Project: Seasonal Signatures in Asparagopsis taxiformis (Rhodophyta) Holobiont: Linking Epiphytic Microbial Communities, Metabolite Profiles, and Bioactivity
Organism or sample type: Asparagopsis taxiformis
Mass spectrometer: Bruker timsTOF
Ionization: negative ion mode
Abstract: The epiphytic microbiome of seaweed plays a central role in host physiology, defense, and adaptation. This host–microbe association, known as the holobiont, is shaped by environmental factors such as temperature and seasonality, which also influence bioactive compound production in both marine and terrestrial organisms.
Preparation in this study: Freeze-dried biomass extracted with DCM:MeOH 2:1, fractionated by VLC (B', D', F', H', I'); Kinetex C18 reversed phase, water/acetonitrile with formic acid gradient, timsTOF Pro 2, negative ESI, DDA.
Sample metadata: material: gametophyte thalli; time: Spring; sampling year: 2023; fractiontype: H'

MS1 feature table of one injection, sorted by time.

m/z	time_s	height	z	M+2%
743.4506	651	2.1e3	-	-
353.3437	651	1.8e3	-	-
172.9584	653	2.8e3	-	-
732.3316	653	2.1e3	-	-
717.4388	653	2.1e3	-	-
1039.4679	653	1.5e3	-	-
433.2642	653	1.5e3	-	-
752.4595	653	1.4e3	-	-
554.3637	653	1.3e3	-	-
171.1393	653	1.2e3	-	-
755.4954	655	3.0e3	-	-
657.4124	655	2.6e3	-	-
689.4377	655	2.5e3	-	-
691.4352	655	2.4e3	-	-
987.3880	655	2.1e3	-	-
682.6342	655	1.8e3	-	-
795.5623	655	1.6e3	-	-
746.3465	655	1.6e3	-	-
561.4390	657	2.2e3	-	-
973.3742	657	2.1e3	-	-
751.4571	658	3.0e3	-	-
835.5211	658	3.0e3	-	-
288.7793	658	2.9e3	-	-
907.4364	658	2.8e3	-	-
884.4282	658	2.6e3	1	97
633.2882	658	2.3e3	-	-
1025.4514	658	2.0e3	-	-
738.4714	658	1.9e3	-	-
699.4146	658	1.8e3	-	-
664.5897	658	1.8e3	-	-
839.5031	658	1.5e3	-	-
738.2208	660	2.9e3	-	-
749.4589	660	2.8e3	-	-
299.0453	660	2.7e3	-	-
284.2653	660	2.7e3	-	-
845.6378	660	2.7e3	1	-
704.9405	660	2.4e3	-	-
174.0776	660	2.3e3	-	-
129.0561	660	2.2e3	-	-
755.4277	660	2.2e3	-	-
719.9158	660	2.1e3	-	-
740.6392	660	2.1e3	-	-
705.7098	660	2.0e3	-	-
705.0439	660	2.0e3	-	-
718.8646	660	2.0e3	-	-
933.4790	660	2.0e3	-	-
618.2826	660	1.9e3	-	-
704.9145	660	1.9e3	-	-
705.9841	660	1.8e3	-	-
705.7806	660	1.8e3	-	-
705.0994	660	1.8e3	-	-
799.5563	660	1.6e3	-	-
779.5743	660	1.4e3	-	-
555.3110	662	3.0e3	-	-
453.3964	662	2.9e3	-	-
719.6076	662	2.8e3	-	-
735.5280	662	2.8e3	1	-
383.1755	662	2.7e3	-	-
657.3365	662	2.7e3	1	-
121.0299	662	2.7e3	-	-
718.9013	662	2.6e3	-	-
647.3073	662	2.5e3	-	-
719.6814	662	2.5e3	-	-
443.1424	662	2.3e3	-	-
127.0017	662	2.3e3	-	-
719.7094	662	2.2e3	-	-
718.7901	662	2.2e3	3	-
719.0673	662	2.2e3	-	-
719.5085	662	2.2e3	-	-
455.2724	662	2.1e3	-	-
719.4531	662	2.0e3	-	-
719.8863	662	2.0e3	-	-
719.7484	662	2.0e3	-	-
481.3032	662	1.9e3	-	-
705.1347	662	1.9e3	3	-
705.0083	662	1.8e3	2	-
931.4786	662	1.8e3	-	-
969.5905	662	1.8e3	-	-
187.8774	662	1.6e3	-	-
720.1226	662	1.6e3	-	-
669.6068	662	1.5e3	-	-
487.2694	662	1.5e3	-	-
710.6311	662	1.5e3	-	-
625.3994	662	1.4e3	-	-
479.3059	664	2.9e3	-	-
880.5186	664	2.9e3	-	-
817.5113	664	2.7e3	-	-
311.1181	664	2.3e3	-	-
631.2901	664	2.2e3	-	-
141.0175	664	2.1e3	-	-
719.0322	664	2.1e3	-	-
383.3537	664	2.1e3	-	-
827.5091	664	2.0e3	-	-
704.8686	664	2.0e3	-	-
773.6348	664	1.9e3	-	-
615.3629	664	1.9e3	-	-
644.5768	664	1.6e3	-	-
601.3558	664	1.6e3	-	-
332.7286	664	1.6e3	-	-
237.0990	664	1.5e3	-	-
365.2195	664	1.5e3	-	-
539.3917	664	1.4e3	-	-
425.1867	664	1.3e3	-	-
485.2726	666	2.9e3	-	-
977.4612	666	2.6e3	-	-
580.3057	666	2.4e3	-	-
585.3611	666	2.2e3	-	-
779.5104	666	1.9e3	-	-
517.2844	666	1.6e3	-	-
705.4133	666	1.5e3	3	-
451.4528	668	2.0e3	-	-
702.3042	668	1.8e3	-	-
367.1630	669	2.4e3	-	-
536.3848	669	2.1e3	-	-
979.4648	669	1.7e3	-	-
1044.4196	671	2.1e3	1	-
1019.3719	671	1.9e3	-	-
1021.3716	671	1.5e3	-	-
738.4445	671	1.1e3	-	-
602.4656	672	2.8e3	1	-
1031.4015	672	2.4e3	-	-
955.4195	672	2.4e3	-	-
616.4813	672	1.6e3	-	-
953.4204	672	1.6e3	-	-
126.9223	672	1.4e3	-	-
794.5485	672	1.3e3	-	-
556.4594	673	2.8e3	-	-
1015.5414	675	2.8e3	-	-
1013.5444	675	2.4e3	1	-
671.4300	675	1.4e3	-	-
702.3091	675	1.2e3	-	-
302.9885	676	2.6e3	-	-
755.5684	676	2.2e3	-	-
254.9876	676	1.7e3	-	-
987.3883	677	2.2e3	-	-
549.4196	677	2.1e3	-	-
869.4648	679	2.9e3	-	-
861.4346	679	2.1e3	-	-
883.4789	680	1.2e3	-	-
553.4844	681	2.0e3	-	-
529.4637	681	2.0e3	-	-
851.5521	681	1.6e3	-	-
391.0221	684	2.7e3	-	-
298.2394	684	2.1e3	-	-
666.3032	684	1.7e3	-	-
709.5060	684	1.6e3	-	-
723.5180	684	1.3e3	-	-
332.2970	685	1.2e3	-	-
703.2998	687	2.1e3	-	-
405.0372	687	2.0e3	-	-
680.3191	687	1.8e3	-	-
556.3031	688	2.2e3	-	-
367.1627	690	1.1e3	-	-
144.9652	691	1.1e3	-	-
720.2973	694	2.4e3	-	-
974.5700	694	2.2e3	1	-
316.8903	697	2.3e3	-	-
161.1010	697	1.5e3	-	-
236.1061	697	1.3e3	-	-
176.9499	701	2.8e3	-	-
378.8532	701	2.6e3	-	-
374.8611	701	2.1e3	-	-
156.9436	701	1.5e3	-	-
174.9543	701	1.5e3	-	-
320.8819	701	1.4e3	-	-
239.9122	702	2.6e3	-	-
290.9043	702	1.3e3	-	-
180.9411	703	2.5e3	-	-
100.9681	703	1.9e3	-	-
298.8795	703	1.5e3	-	-
314.8945	704	2.1e3	-	-
382.8408	704	1.6e3	-	-
158.9394	705	1.4e3	-	-
525.2121	705	1.3e3	-	-
842.4819	705	1.3e3	-	-
134.8949	706	1.8e3	-	-
935.4943	708	1.5e3	-	-
156.9556	708	1.5e3	-	-
180.9268	711	2.4e3	-	-
804.5016	711	1.1e3	-	-
116.9726	713	1.5e3	-	-
188.9057	714	1.9e3	-	-
354.8604	714	1.7e3	-	-
248.8958	715	1.4e3	-	-
288.8887	717	1.6e3	-	-
556.8013	719	1.8e3	-	-
120.9489	719	1.5e3	-	-
458.8288	720	2.1e3	-	-
562.8014	726	2.5e3	-	-
774.7341	726	1.4e3	-	-
734.7369	727	1.8e3	-	-
654.7881	727	1.4e3	-	-
634.7786	727	1.1e3	-	-
540.8211	729	2.4e3	-	-
791.7416	729	2.0e3	-	-
746.7486	729	1.9e3	-	-
576.8063	729	1.9e3	-	-
474.8489	729	1.7e3	-	-
116.9602	729	1.7e3	-	-
520.8283	729	1.5e3	-	-
779.7318	729	1.5e3	-	-
785.7364	729	1.3e3	-	-
738.7589	730	2.9e3	-	-
166.9577	730	2.5e3	-	-
726.7509	730	2.3e3	-	-
376.8903	730	2.1e3	-	-
351.8912	730	1.7e3	-	-
768.7369	730	1.6e3	-	-
758.7536	730	1.4e3	-	-
593.8074	730	1.3e3	-	-
673.7678	731	2.9e3	-	-
246.9432	731	2.3e3	-	-
114.9346	731	2.2e3	-	-
195.9064	731	2.0e3	-	-
679.7725	731	1.9e3	-	-
732.7546	731	1.8e3	-	-
526.8302	731	1.6e3	-	-
648.7707	731	1.4e3	-	-
322.8968	731	1.4e3	-	-
852.7175	731	1.3e3	-	-
478.8315	731	1.3e3	-	-
613.3017	731	1.3e3	-	-
693.7648	732	2.4e3	1	-
373.8865	732	2.3e3	-	-
662.7715	732	2.0e3	-	-
626.7914	732	1.6e3	-	-
184.9684	732	1.5e3	-	-
608.7941	732	1.4e3	-	-
864.7181	732	1.2e3	-	-
609.7922	733	2.0e3	-	-
652.7900	733	1.9e3	-	-
534.8184	733	1.8e3	-	-
646.7873	733	1.5e3	-	-
145.9711	733	1.3e3	-	-
630.7857	733	1.2e3	-	-
707.7690	733	1.2e3	-	-
771.7451	734	2.6e3	-	-
401.3713	734	2.3e3	-	-
580.8143	734	2.3e3	-	-
840.7007	734	2.3e3	-	-
176.8957	734	1.5e3	-	-
735.7542	734	1.4e3	-	-
134.9734	736	2.1e3	-	-
425.8488	736	2.0e3	-	-
482.8723	736	2.0e3	-	-
331.8952	736	1.6e3	-	-
392.8607	737	2.3e3	-	-
381.8740	737	2.0e3	-	-
682.7725	737	1.8e3	-	-
567.8037	737	1.8e3	-	-
378.8852	737	1.2e3	-	-
204.9713	738	2.4e3	-	-
368.3849	738	1.7e3	-	-
690.7610	738	1.6e3	-	-
348.3892	738	1.5e3	-	-
160.9498	739	2.1e3	-	-
629.7890	739	2.0e3	-	-
428.8552	739	2.0e3	-	-
596.7876	739	1.6e3	-	-
637.7782	739	1.5e3	-	-
142.9966	740	2.2e3	-	-
178.9634	740	1.9e3	-	-
668.7702	740	1.6e3	-	-
449.8451	740	1.6e3	-	-
385.8716	740	1.2e3	-	-
255.2335	740	1.2e3	-	-
670.7592	741	1.7e3	-	-
402.8705	741	1.5e3	-	-
364.8768	742	2.8e3	-	-
397.8610	742	2.1e3	-	-
556.8023	742	2.1e3	-	-
372.8657	742	1.8e3	-	-
348.8893	742	1.4e3	-	-
573.8055	742	1.4e3	-	-
376.8685	742	1.3e3	-	-
476.8376	743	1.6e3	-	-
638.7730	743	1.4e3	-	-
396.8628	744	1.5e3	-	-
470.8411	745	2.3e3	-	-
436.8437	746	2.4e3	-	-
446.8397	746	1.3e3	-	-
246.8996	746	1.2e3	-	-
311.8940	748	1.7e3	-	-
584.7933	748	1.6e3	-	-
564.7938	750	1.7e3	-	-
304.9020	750	1.3e3	-	-
344.8789	752	2.2e3	-	-
450.8400	752	2.0e3	-	-
255.2338	753	1.4e3	-	-
393.8587	754	1.3e3	-	-
452.8167	756	1.1e3	-	-
224.9165	758	2.2e3	-	-
330.8804	758	1.8e3	-	-
272.8840	761	1.9e3	-	-
264.9090	764	2.3e3	-	-
370.8738	764	2.1e3	-	-
156.9437	772	1.3e3	-	-
176.9363	774	1.2e3	-	-
201.0258	792	1.4e3	-	-
255.2338	796	1.5e3	-	-
346.8473	797	1.3e3	-	-
370.8731	800	1.5e3	-	-
156.9435	806	2.3e3	-	-
330.8779	806	1.2e3	-	-
246.9307	808	1.4e3	-	-
410.8262	808	1.4e3	-	-
452.8141	809	1.3e3	-	-
414.8499	810	1.6e3	-	-
425.8454	810	1.4e3	-	-
450.8212	810	1.4e3	-	-
262.9080	811	2.0e3	-	-
372.8625	811	1.3e3	-	-
306.8980	812	2.3e3	-	-
397.8608	812	2.2e3	-	-
417.8579	813	2.3e3	-	-
224.9167	813	1.6e3	-	-
264.9261	813	1.5e3	-	-
436.8429	813	1.4e3	-	-
528.8028	813	1.2e3	-	-
500.8168	814	2.7e3	-	-
344.8788	814	2.5e3	-	-
308.8854	814	1.6e3	-	-
606.7807	814	1.4e3	-	-
364.8745	815	2.6e3	-	-
361.8685	815	1.9e3	-	-
458.8287	815	1.5e3	-	-
311.8928	816	2.2e3	-	-
450.8406	816	1.7e3	-	-
540.8121	816	1.2e3	-	-
456.8353	817	2.1e3	-	-
376.9077	817	1.9e3	-	-
367.8831	817	1.9e3	-	-
612.7978	817	1.7e3	-	-
522.8068	817	1.2e3	-	-
347.8874	819	1.9e3	-	-
299.0452	821	2.7e3	-	-
184.9683	822	1.4e3	-	-
472.9888	823	1.4e3	-	-
416.8999	823	1.3e3	-	-
341.0455	824	1.7e3	-	-
512.9818	824	1.6e3	-	-
355.1511	825	2.4e3	-	-
166.9577	825	2.2e3	-	-
264.9262	827	1.1e3	-	-
506.8332	829	3.0e3	-	-
116.9506	829	1.7e3	-	-
522.8074	830	1.4e3	-	-
246.9430	830	1.3e3	-	-
157.1236	832	1.8e3	-	-
392.8558	832	1.7e3	-	-
118.9519	832	1.5e3	-	-
458.8300	832	1.5e3	-	-
546.8261	832	1.3e3	-	-
209.1552	834	2.9e3	-	-
114.9343	836	1.6e3	-	-
138.9107	836	1.3e3	-	-
265.1485	837	2.9e3	-	-
244.8753	838	1.6e3	-	-
261.0609	839	1.1e3	-	-
171.1394	840	2.1e3	-	-
286.8915	840	2.0e3	-	-
325.1855	844	2.7e3	-	-
271.2288	845	2.2e3	-	-
180.9268	847	1.5e3	-	-
339.2007	849	2.1e3	-	-
997.6114	852	2.1e3	-	-
473.2835	853	2.6e3	-	-
114.9344	856	1.4e3	-	-
937.5905	859	2.0e3	-	-
343.2684	859	1.7e3	-	-
419.1525	860	2.2e3	-	-
443.1424	862	1.7e3	-	-
261.0598	862	1.5e3	-	-
367.1649	862	1.4e3	-	-
307.1960	863	1.8e3	-	-
469.2393	863	1.4e3	-	-
327.1798	863	1.3e3	-	-
533.3531	864	2.7e3	-	-
617.4832	864	1.5e3	-	-
375.2943	865	2.2e3	-	-
225.1863	866	2.5e3	-	-
641.5742	866	1.8e3	-	-
468.2898	866	1.7e3	-	-
216.8336	866	1.3e3	-	-
840.4785	866	1.3e3	-	-
409.2657	867	2.9e3	-	-
449.2949	867	1.9e3	-	-
700.3251	867	1.7e3	-	-
587.3398	867	1.3e3	-	-
116.9625	867	1.2e3	-	-
807.5253	868	1.2e3	-	-
453.2716	869	2.5e3	-	-
172.9584	869	2.0e3	-	-
534.4098	869	1.9e3	-	-
475.3873	869	1.3e3	-	-
172.8434	870	2.6e3	-	-
467.2321	870	2.0e3	-	-
221.0677	870	1.9e3	-	-
534.3546	870	1.4e3	-	-
998.6159	870	1.2e3	-	-
701.5959	871	1.7e3	-	-
446.2433	871	1.2e3	-	-
677.5504	873	2.1e3	-	-
240.0794	873	1.3e3	-	-
154.9476	878	2.4e3	-	-
239.2024	880	3.0e3	-	-
429.2482	880	2.7e3	-	-
271.2285	881	1.2e3	-	-
116.9624	883	1.4e3	-	-
261.0607	888	1.5e3	-	-
116.9726	893	1.5e3	-	-
